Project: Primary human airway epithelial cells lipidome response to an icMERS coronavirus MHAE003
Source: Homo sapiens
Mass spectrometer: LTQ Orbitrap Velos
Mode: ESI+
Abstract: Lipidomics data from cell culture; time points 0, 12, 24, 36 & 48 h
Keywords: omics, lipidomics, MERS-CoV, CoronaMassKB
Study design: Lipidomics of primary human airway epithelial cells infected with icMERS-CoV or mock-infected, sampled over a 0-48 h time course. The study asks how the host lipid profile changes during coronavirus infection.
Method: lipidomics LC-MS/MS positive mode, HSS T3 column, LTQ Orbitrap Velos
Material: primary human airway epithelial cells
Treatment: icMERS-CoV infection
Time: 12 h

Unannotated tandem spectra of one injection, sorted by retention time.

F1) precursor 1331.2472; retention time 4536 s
543.8239 [14]; 637.9579 [10]; 664.9662 [49];
666.0239 [91]; 667.0999 [85]; 668.1530 [17];
682.1110 [9]; 749.9750 [9]; 770.9761 [16];
1022.3143 [10]; 1050.4247 [8]; 1090.3931 [10];
1104.6206 [9]; 1164.5530 [12]; 1219.7019 [9];
1232.6979 [13]; 1269.8602 [9]; 1272.8522 [11];
1274.8995 [9]; 1312.9109 [23]; 1313.7777 [60];
1314.6543 [100]

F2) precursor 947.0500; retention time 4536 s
111.1176 [33]; 119.0481 [35]; 171.1116 [44];
356.3868 [100]; 469.4805 [33]; 514.4423 [35];
561.6694 [39]; 568.4776 [40]; 579.1304 [36];
606.6515 [44]; 623.5212 [35]; 911.6936 [40]

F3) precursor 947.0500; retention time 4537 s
356.4406 [14]; 578.7361 [3]; 590.9147 [4];
591.7502 [3]; 592.9625 [3]; 606.9249 [5];
608.8258 [3]; 634.9761 [3]; 665.0481 [3];
849.1587 [3]; 850.2327 [4]; 887.1744 [6];
887.9662 [3]; 888.8280 [4]; 890.1342 [3];
891.2445 [7]; 912.2101 [2]; 915.3623 [5];
928.4973 [42]; 929.6053 [74]; 930.2622 [100];
931.1786 [7]

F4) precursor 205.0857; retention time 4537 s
103.0896 [3]; 121.1587 [30]; 130.1580 [4];
131.9589 [16]; 149.1736 [100]; 150.0636 [27];
161.0552 [9]; 161.9847 [40]; 187.1840 [95]

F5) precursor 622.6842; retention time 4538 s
300.3679 [5]; 604.8535 [100]; 605.6827 [6]

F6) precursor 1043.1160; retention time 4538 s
95.0754 [56]; 109.1011 [50]; 130.0239 [45];
184.9484 [58]; 203.1435 [99]; 232.0828 [43];
244.1756 [67]; 334.3233 [51]; 538.5976 [75];
539.5970 [100]; 547.0583 [71]; 574.0815 [51];
577.0246 [67]; 596.9452 [53]; 725.7678 [47];
769.4224 [50]; 800.5825 [54]; 828.2289 [52];
868.1872 [52]; 1026.1418 [88]

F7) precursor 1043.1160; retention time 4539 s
538.8446 [7]; 539.9027 [8]; 689.1276 [3];
703.7831 [3]; 720.1798 [3]; 736.0695 [3];
787.3588 [3]; 792.1481 [3]; 932.3538 [4];
970.4885 [11]; 984.2217 [6]; 986.2174 [3];
987.4690 [3]; 988.4766 [7]; 991.3584 [12];
1008.7927 [11]; 1009.4176 [100]; 1011.3672 [3];
1014.4856 [4]; 1025.6084 [13]; 1026.4326 [48];
1027.3916 [48]

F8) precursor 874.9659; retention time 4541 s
562.8375 [10]; 575.8108 [8]; 590.9563 [8];
608.9041 [8]; 618.9267 [5]; 639.0359 [7];
689.9302 [7]; 856.3256 [7]; 857.2665 [100];
858.3020 [95]

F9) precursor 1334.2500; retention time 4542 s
681.9884 [9]; 723.9471 [13]; 1092.4551 [12];
1134.3929 [10]; 1149.6464 [7]; 1207.4792 [7];
1234.2994 [10]; 1235.6047 [9]; 1260.7970 [8];
1273.7610 [17]; 1274.6545 [35]; 1275.7311 [19];
1276.6030 [27]; 1278.8392 [8]; 1286.7416 [9];
1287.7909 [12]; 1288.8171 [21]; 1290.5509 [12];
1302.8813 [16]; 1315.7164 [77]; 1316.7111 [100];
1317.6154 [49]

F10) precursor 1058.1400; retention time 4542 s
93.0866 [19]; 110.9076 [21]; 184.0740 [47];
209.1853 [20]; 213.2239 [19]; 217.1220 [100];
262.1141 [19]; 285.7674 [24]; 312.3020 [19];
346.7007 [22]; 492.8670 [25]; 510.7563 [21];
513.5561 [21]; 688.7136 [21]; 739.1271 [20];
942.8235 [22]; 1040.1515 [46]

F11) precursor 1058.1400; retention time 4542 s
464.7381 [4]; 510.8499 [4]; 637.9744 [5];
750.1487 [4]; 759.2228 [6]; 805.9957 [12];
820.0603 [4]; 869.3386 [4]; 986.2686 [4];
997.7920 [6]; 998.4784 [10]; 999.5586 [7];
1001.4524 [8]; 1021.8904 [8]; 1022.8240 [7];
1023.5111 [30]; 1024.4215 [4]; 1026.2732 [4];
1028.4987 [4]; 1039.5831 [25]; 1040.4486 [100];
1041.4260 [49]

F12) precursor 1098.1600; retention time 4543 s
862.3372 [7]; 940.8531 [3]; 1000.4480 [4];
1024.4573 [4]; 1037.7168 [4]; 1038.6222 [3];
1039.4668 [3]; 1040.5317 [3]; 1041.3679 [13];
1042.3438 [38]; 1050.5939 [4]; 1052.4908 [3];
1053.6127 [3]; 1062.6599 [9]; 1063.5289 [6];
1064.5430 [7]; 1066.5261 [5]; 1067.4569 [3];
1070.7246 [4]; 1079.5396 [22]; 1080.4764 [100];
1081.3687 [22]

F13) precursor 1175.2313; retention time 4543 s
92.9085 [2]; 112.1354 [2]; 152.0273 [2];
237.8525 [2]; 269.2267 [2]; 352.3445 [3];
489.8472 [3]; 535.9811 [2]; 551.9337 [2];
608.8687 [2]; 701.4233 [2]; 831.7357 [2];
946.5594 [3]; 1061.9758 [4]; 1062.9766 [19];
1119.0375 [20]; 1157.1785 [4]; 1161.6323 [3];
1173.2021 [3]; 1175.2377 [100]

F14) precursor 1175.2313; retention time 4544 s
1063.3969 [13]; 1118.4238 [5]; 1119.3344 [100];
1157.4810 [14]

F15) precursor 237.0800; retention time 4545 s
116.9681 [35]; 134.9786 [4]; 195.0361 [100];
237.0831 [12]

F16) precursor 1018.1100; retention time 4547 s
173.0961 [20]; 201.1274 [100]; 219.1371 [6];
961.0259 [2]

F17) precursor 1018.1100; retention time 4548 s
664.0571 [3]; 960.2701 [2]; 961.3068 [9];
983.3914 [2]; 988.6558 [3]; 1000.2179 [26];
1001.4301 [100]

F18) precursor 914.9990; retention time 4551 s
897.2416 [100]; 898.2723 [82]

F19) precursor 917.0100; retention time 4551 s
103.1324 [1]; 106.0238 [1]; 130.8775 [1];
200.8505 [1]; 300.3254 [3]; 356.3898 [5];
457.2459 [2]; 481.4023 [1]; 562.9547 [1];
576.6548 [3]; 590.6884 [1]; 625.8027 [2];
629.9970 [1]; 631.3821 [1]; 646.7162 [2];
728.5220 [1]; 855.2441 [2]; 898.9963 [4];
917.0138 [100]

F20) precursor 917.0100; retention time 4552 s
576.7357 [9]; 577.8315 [3]; 590.9545 [7];
593.0035 [3]; 594.9055 [6]; 604.9670 [5];
631.9312 [3]; 632.8785 [3]; 636.8934 [3];
650.9838 [3]; 857.2124 [4]; 860.8408 [3];
873.2811 [3]; 881.0573 [6]; 882.2076 [7];
883.3347 [3]; 885.3699 [4]; 886.3250 [3];
887.3566 [5]; 898.1533 [17]; 899.2472 [81];
900.3242 [100]

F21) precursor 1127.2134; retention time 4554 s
819.1609 [5]; 927.2361 [3]; 999.5620 [4];
1023.4126 [4]; 1054.5483 [3]; 1067.1843 [8];
1068.6050 [6]; 1069.5444 [6]; 1070.4867 [3];
1071.4353 [21]; 1079.6333 [8]; 1080.4766 [20];
1081.3900 [7]; 1085.6135 [5]; 1091.5491 [10];
1092.5614 [6]; 1095.5662 [6]; 1096.7964 [4];
1097.9597 [3]; 1109.5117 [100]; 1110.3881 [9];
1118.8793 [4]

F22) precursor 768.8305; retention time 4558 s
627.8849 [6]; 637.0104 [19]; 637.9979 [100];
750.9039 [10]; 751.9867 [7]

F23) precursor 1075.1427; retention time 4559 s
808.0972 [4]; 950.3855 [4]; 991.2205 [4];
998.3347 [10]; 1010.5076 [6]; 1014.1353 [4];
1015.4253 [5]; 1017.4019 [59]; 1018.4744 [57];
1019.4584 [12]; 1022.5331 [9]; 1026.3756 [5];
1028.0582 [33]; 1029.1943 [7]; 1037.7740 [5];
1039.6799 [5]; 1040.4969 [7]; 1056.4520 [17];
1057.4663 [100]; 1058.4419 [73]; 1059.2996 [10];
1060.4897 [11]

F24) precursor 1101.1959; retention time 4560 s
95.0872 [23]; 95.0914 [23]; 96.0556 [21];
106.9151 [37]; 192.1786 [25]; 207.0260 [30];
217.1230 [53]; 269.9768 [33]; 274.9585 [29];
330.8593 [29]; 334.7074 [29]; 606.6533 [100];
622.1475 [30]; 627.4520 [33]; 742.3114 [31];
879.0110 [33]; 926.5443 [27]; 1083.9337 [34]

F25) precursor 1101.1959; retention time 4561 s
606.8938 [29]; 607.9069 [6]; 730.1622 [7];
802.1713 [7]; 803.1019 [9]; 828.2577 [6];
1002.4872 [5]; 1025.3629 [7]; 1041.3845 [10];
1042.1238 [6]; 1043.3827 [15]; 1046.3319 [23];
1048.4647 [17]; 1056.5165 [6]; 1059.5399 [8];
1064.9659 [7]; 1065.7205 [28]; 1066.5916 [34];
1071.5085 [7]; 1082.5538 [26]; 1083.4614 [100];
1084.5599 [60]

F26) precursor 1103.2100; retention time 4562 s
608.0318 [9]; 683.0534 [6]; 759.4119 [7];
796.9053 [6]; 804.1315 [11]; 833.1775 [6];
850.8641 [5]; 863.0267 [7]; 878.4608 [5];
892.1906 [8]; 1043.4839 [9]; 1045.5518 [6];
1047.3942 [30]; 1048.3530 [17]; 1057.3291 [8];
1059.7058 [11]; 1061.4374 [8]; 1064.5610 [8];
1078.5406 [7]; 1085.3135 [100]; 1086.2698 [14];
1088.4191 [18]

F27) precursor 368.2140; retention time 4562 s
132.1698 [100]; 308.3769 [4]; 310.3016 [4];
351.4131 [8]

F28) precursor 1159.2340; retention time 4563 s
124.0829 [5]; 173.0966 [14]; 176.2065 [4];
251.7593 [5]; 286.1047 [5]; 433.2969 [6];
572.4782 [7]; 573.3998 [6]; 585.3763 [6];
761.3254 [6]; 1077.8406 [6]; 1102.9951 [8];
1141.1847 [9]; 1159.2229 [100]

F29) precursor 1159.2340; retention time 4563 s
401.2954 [4]; 681.9934 [4]; 754.8390 [5];
792.8964 [5]; 850.2141 [4]; 876.9720 [4];
902.4432 [10]; 903.3428 [16]; 907.2023 [7];
1061.6074 [7]; 1089.4670 [4]; 1099.4430 [5];
1102.6562 [19]; 1103.3861 [39]; 1106.6847 [4];
1113.5815 [4]; 1115.4977 [6]; 1116.6720 [8];
1123.5327 [6]; 1124.4940 [5]; 1127.5917 [9];
1141.5386 [100]

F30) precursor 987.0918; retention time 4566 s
606.8911 [2]; 632.0642 [8]; 632.8763 [2];
903.3141 [2]; 927.2922 [4]; 928.4745 [5];
929.6205 [3]; 930.4133 [3]; 940.4711 [3];
941.3741 [3]; 942.3048 [2]; 951.3752 [5];
952.3826 [5]; 957.4624 [2]; 968.4791 [22];
969.3845 [56]; 970.2966 [100]; 970.9529 [4]

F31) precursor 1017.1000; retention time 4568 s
94.9278 [38]; 99.1278 [30]; 106.9314 [34];
108.0881 [32]; 119.8990 [28]; 196.2439 [33];
208.1927 [33]; 246.7747 [43]; 259.2066 [46];
434.4697 [39]; 449.3952 [38]; 477.4828 [38];
621.3826 [36]; 622.9338 [34]; 654.0332 [34];
662.7227 [100]; 792.6749 [34]; 910.1371 [42];
999.1135 [54]

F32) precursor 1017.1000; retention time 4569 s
606.8932 [2]; 662.9816 [6]; 919.3888 [2];
954.3348 [2]; 981.2616 [2]; 982.3942 [3];
998.7220 [8]; 999.5609 [20]; 1000.3567 [100]

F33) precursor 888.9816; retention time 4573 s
268.3005 [1]; 272.2951 [4]; 282.3159 [1];
296.3315 [3]; 300.3263 [14]; 301.3297 [1];
310.3467 [1]; 324.3626 [3]; 328.3578 [13];
329.3611 [1]; 338.3786 [2]; 352.3940 [5];
353.3975 [1]; 356.3892 [21]; 357.3923 [2];
870.9741 [5]; 871.9756 [2]; 888.9836 [100]

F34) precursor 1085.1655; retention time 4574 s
538.8107 [6]; 702.8414 [3]; 761.0117 [5];
832.6771 [8]; 971.2524 [3]; 972.3551 [3];
992.4159 [2]; 1011.4546 [9]; 1023.4742 [2];
1024.9819 [4]; 1025.7072 [3]; 1027.4637 [5];
1029.2943 [6]; 1032.4731 [10]; 1049.4609 [9];
1050.4053 [100]; 1051.8226 [3]; 1055.2417 [3];
1066.5360 [12]; 1067.4307 [60]; 1068.4316 [42];
1076.2395 [4]

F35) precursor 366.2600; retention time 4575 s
122.9739 [4]; 184.0147 [4]; 226.0811 [6];
255.3211 [6]; 265.3145 [4]; 267.3057 [10];
279.2921 [5]; 281.2693 [4]; 305.1391 [6];
306.3764 [18]; 307.3020 [16]; 309.2668 [9];
323.2650 [8]; 330.3473 [4]; 347.7962 [20];
348.4195 [100]; 349.4166 [49]; 350.2990 [10];
354.4399 [5]; 358.8170 [5]

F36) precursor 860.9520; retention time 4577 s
272.2954 [1]; 282.3158 [3]; 296.3315 [6];
300.3264 [27]; 328.3582 [2]; 338.3787 [2];
352.3940 [3]; 356.3893 [14]; 842.9418 [4];
860.9526 [100]

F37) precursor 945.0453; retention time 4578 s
356.4353 [5]; 590.9175 [2]; 604.8914 [5];
622.8970 [2]; 632.9528 [3]; 887.6090 [2];
889.1401 [2]; 915.3120 [2]; 926.3217 [11];
927.2985 [49]; 928.2349 [100]

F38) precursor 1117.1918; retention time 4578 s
591.0414 [5]; 809.1202 [5]; 851.3219 [6];
864.6166 [10]; 977.5920 [6]; 978.2087 [6];
1005.2461 [14]; 1029.4297 [5]; 1052.3306 [6];
1057.1935 [5]; 1061.3792 [8]; 1064.5765 [6];
1071.4630 [5]; 1073.1085 [5]; 1078.6201 [12];
1079.4261 [16]; 1084.4722 [9]; 1085.5347 [10];
1087.0211 [10]; 1098.7565 [13]; 1099.4561 [100];
1100.5814 [8]

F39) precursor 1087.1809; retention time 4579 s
106.9180 [6]; 154.0197 [7]; 184.0733 [100];
185.0793 [9]; 228.7888 [5]; 271.3419 [5];
272.7299 [6]; 305.2127 [6]; 311.1554 [6];
385.9071 [6]; 429.8198 [6]; 476.5082 [6];
706.3600 [6]; 746.4961 [7]; 1069.1821 [17]

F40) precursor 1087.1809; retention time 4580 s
470.6711 [3]; 539.8766 [6]; 550.9059 [3];
762.9279 [5]; 778.1600 [3]; 790.2427 [3];
843.6467 [3]; 921.4972 [3]; 1013.5127 [4];
1025.3278 [3]; 1028.1667 [4]; 1030.2563 [4];
1031.4994 [6]; 1034.4124 [15]; 1041.1932 [5];
1043.2009 [7]; 1052.4636 [100]; 1056.6652 [4];
1059.4227 [5]; 1068.7689 [22]; 1069.4963 [53];
1070.4524 [87]

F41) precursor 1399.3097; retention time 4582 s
416.2196 [7]; 545.7687 [9]; 585.7863 [10];
599.7824 [9]; 626.7958 [8]; 641.9657 [9];
709.0093 [10]; 826.1295 [7]; 887.1404 [9];
973.3594 [8]; 995.1720 [8]; 1201.7131 [9];
1259.5840 [15]; 1340.4989 [9]; 1342.1135 [9];
1342.9431 [8]; 1344.9269 [10]; 1353.9401 [9];
1381.9445 [43]; 1382.9984 [58]; 1383.7031 [100];
1384.4132 [10]

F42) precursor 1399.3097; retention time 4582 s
449.6844 [9]; 681.8879 [7]; 740.1306 [7];
776.0030 [7]; 778.1080 [7]; 795.0193 [7];
818.0918 [8]; 822.1580 [6]; 862.9353 [8];
886.0990 [8]; 994.4308 [8]; 1090.8392 [8];
1122.4360 [7]; 1232.6581 [6]; 1325.6584 [7];
1340.7156 [11]; 1341.6755 [9]; 1343.6464 [10];
1380.8604 [24]; 1381.9828 [26]; 1382.7537 [100];
1384.2832 [8]

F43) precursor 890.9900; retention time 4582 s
272.2954 [6]; 273.2988 [3]; 282.3163 [2];
296.3318 [4]; 297.3352 [3]; 300.3267 [18];
301.3300 [11]; 310.3474 [2]; 324.3630 [4];
325.3664 [3]; 328.3582 [16]; 329.3615 [11];
338.3788 [3]; 339.3822 [2]; 352.3945 [5];
353.3980 [5]; 356.3896 [24]; 357.3927 [19];
358.3961 [2]; 871.9775 [8]; 872.9801 [4];
890.9924 [100]

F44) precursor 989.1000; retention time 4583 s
97.9862 [36]; 111.1166 [35]; 122.9069 [33];
155.0357 [40]; 232.7578 [29]; 285.2470 [34];
356.3874 [100]; 501.9343 [36]; 568.5264 [31];
604.1459 [41]; 605.5393 [32]; 641.5934 [33];
768.0391 [38]; 970.0764 [68]; 971.0049 [44]

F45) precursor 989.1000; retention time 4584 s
577.5938 [3]; 632.8902 [5]; 634.9222 [4];
662.9373 [4]; 689.0326 [3]; 847.0709 [3];
891.2556 [6]; 892.2659 [6]; 901.3197 [4];
916.2911 [3]; 926.2281 [4]; 929.3643 [9];
930.8818 [8]; 933.3016 [5]; 943.3103 [3];
953.6824 [7]; 954.5762 [5]; 958.3947 [7];
970.4556 [36]; 971.4031 [69]; 972.3804 [100];
973.2059 [9]

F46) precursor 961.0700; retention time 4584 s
338.3787 [2]; 350.3790 [2]; 352.3943 [13];
353.3978 [9]; 632.7068 [4]; 633.7112 [8];
646.7230 [41]; 647.7272 [100]; 648.7308 [22];
650.7201 [4]; 651.7220 [9]; 942.0575 [40];
943.0604 [16]; 961.0696 [84]

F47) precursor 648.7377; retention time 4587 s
353.3979 [1]; 648.7369 [100]

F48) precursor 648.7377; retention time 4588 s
648.0475 [50]; 648.9675 [100]

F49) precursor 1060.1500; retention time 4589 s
96.1207 [5]; 116.8721 [4]; 173.0956 [7];
184.0732 [56]; 201.1273 [100]; 219.1357 [9];
241.0495 [5]; 308.2502 [4]; 371.7686 [5];
469.7563 [5]; 647.7328 [6]; 676.4576 [5];
693.6011 [5]; 733.9277 [5]; 824.5016 [4];
858.3456 [4]; 947.4252 [5]; 961.9033 [5]

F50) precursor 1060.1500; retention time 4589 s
1000.2422 [3]; 1003.5458 [3]; 1007.3755 [3];
1041.4740 [6]; 1042.3781 [16]; 1043.4623 [100]

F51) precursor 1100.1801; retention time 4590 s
121.9139 [5]; 142.9071 [4]; 156.1348 [4];
209.1631 [4]; 210.9704 [4]; 217.1222 [10];
217.1696 [4]; 311.2389 [4]; 351.0842 [6];
359.2066 [5]; 603.7916 [5]; 647.7324 [7];
708.4439 [5]; 1082.1841 [12]; 1100.1754 [100]

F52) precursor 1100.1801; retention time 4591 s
405.4849 [3]; 591.7501 [3]; 606.8767 [5];
704.8999 [3]; 931.2389 [3]; 987.9620 [4];
1014.4911 [3]; 1040.4183 [12]; 1041.1710 [3];
1042.1586 [8]; 1044.5299 [6]; 1047.3344 [6];
1054.5481 [8]; 1056.5974 [5]; 1064.6570 [7];
1065.5487 [27]; 1066.6836 [4]; 1069.8278 [3];
1070.6385 [3]; 1081.5667 [23]; 1082.5364 [100];
1083.4624 [78]

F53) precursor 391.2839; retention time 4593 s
113.1105 [29]; 149.0999 [99]; 167.0875 [19];
261.1076 [24]; 279.2197 [100]; 279.8987 [13];
374.4601 [2]

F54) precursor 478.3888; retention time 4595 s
337.3691 [24]; 347.3948 [4]; 393.6782 [6];
418.4573 [17]; 419.2855 [18]; 420.3868 [20];
421.5057 [10]; 422.4579 [4]; 432.4641 [11];
433.4824 [5]; 434.4818 [7]; 435.5209 [5];
436.4831 [9]; 441.7278 [7]; 442.5248 [12];
443.5064 [9]; 446.3887 [4]; 459.6714 [47];
460.5399 [100]; 461.4585 [62]; 464.9556 [5];
470.0580 [5]

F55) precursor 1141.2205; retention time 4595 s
115.9657 [43]; 127.0215 [47]; 135.1180 [41];
194.1628 [42]; 216.9577 [44]; 226.0857 [46];
312.7454 [52]; 446.7946 [38]; 452.0615 [48];
509.5074 [42]; 628.9236 [44]; 739.6148 [45];
750.8664 [47]; 783.3822 [47]; 877.2480 [50];
879.2422 [47]; 884.6182 [42]; 1113.2389 [44];
1123.2235 [100]; 1131.4717 [47]

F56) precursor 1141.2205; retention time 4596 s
550.8879 [5]; 720.0310 [5]; 758.9094 [5];
802.8608 [5]; 815.8809 [5]; 817.9366 [7];
874.0021 [5]; 885.1660 [4]; 1041.6018 [5];
1066.7979 [4]; 1079.4575 [5]; 1081.4587 [9];
1082.3694 [11]; 1084.8710 [10]; 1085.5637 [23];
1095.5664 [9]; 1105.5150 [9]; 1106.5061 [9];
1107.5472 [8]; 1109.4113 [7]; 1123.5449 [100];
1124.5536 [7]

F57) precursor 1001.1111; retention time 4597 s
577.5836 [3]; 661.3966 [4]; 679.0812 [3];
846.1741 [3]; 888.4567 [6]; 903.3805 [6];
913.4470 [5]; 927.5857 [3]; 928.4004 [3];
940.0955 [3]; 941.3003 [4]; 942.0986 [4];
943.3533 [13]; 944.3577 [5]; 955.3000 [7];
965.3674 [6]; 966.3660 [3]; 967.3988 [5];
971.4371 [7]; 973.0631 [2]; 983.3859 [100];
984.3887 [35]

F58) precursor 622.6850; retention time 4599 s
604.8705 [100]

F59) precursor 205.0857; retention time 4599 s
80.9036 [4]; 121.0813 [14]; 130.1535 [4];
145.1158 [4]; 148.1963 [6]; 149.1206 [100];
159.1768 [13]; 163.0959 [52]; 164.0202 [9];
170.1629 [5]; 177.1910 [4]; 187.2338 [51];
189.0061 [3]; 193.9913 [4]; 200.9407 [5]

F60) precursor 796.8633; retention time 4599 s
664.7326 [1]; 665.7365 [3]; 796.8638 [100]

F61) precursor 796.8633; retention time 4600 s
523.7435 [3]; 665.0116 [17]; 666.0338 [100];
779.0027 [2]; 780.0068 [3]

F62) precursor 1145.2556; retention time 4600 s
120.0936 [85]; 173.0237 [100]; 234.9396 [97];
263.0461 [88]; 288.9023 [85]; 352.9002 [96];
395.1187 [95]; 530.2274 [85]; 598.9326 [95];
681.9271 [92]; 811.5683 [95]

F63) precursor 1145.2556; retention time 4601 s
603.6590 [6]; 739.1420 [6]; 789.1838 [8];
795.0814 [7]; 809.9536 [8]; 846.3202 [8];
892.9225 [6]; 943.4141 [6]; 949.2954 [7];
1054.3522 [10]; 1087.6794 [8]; 1088.5040 [6];
1089.3834 [11]; 1090.3226 [20]; 1092.5004 [8];
1106.9661 [13]; 1107.6930 [11]; 1113.3502 [8];
1121.7169 [10]; 1127.4513 [100]; 1128.4926 [13];
1130.4723 [7]
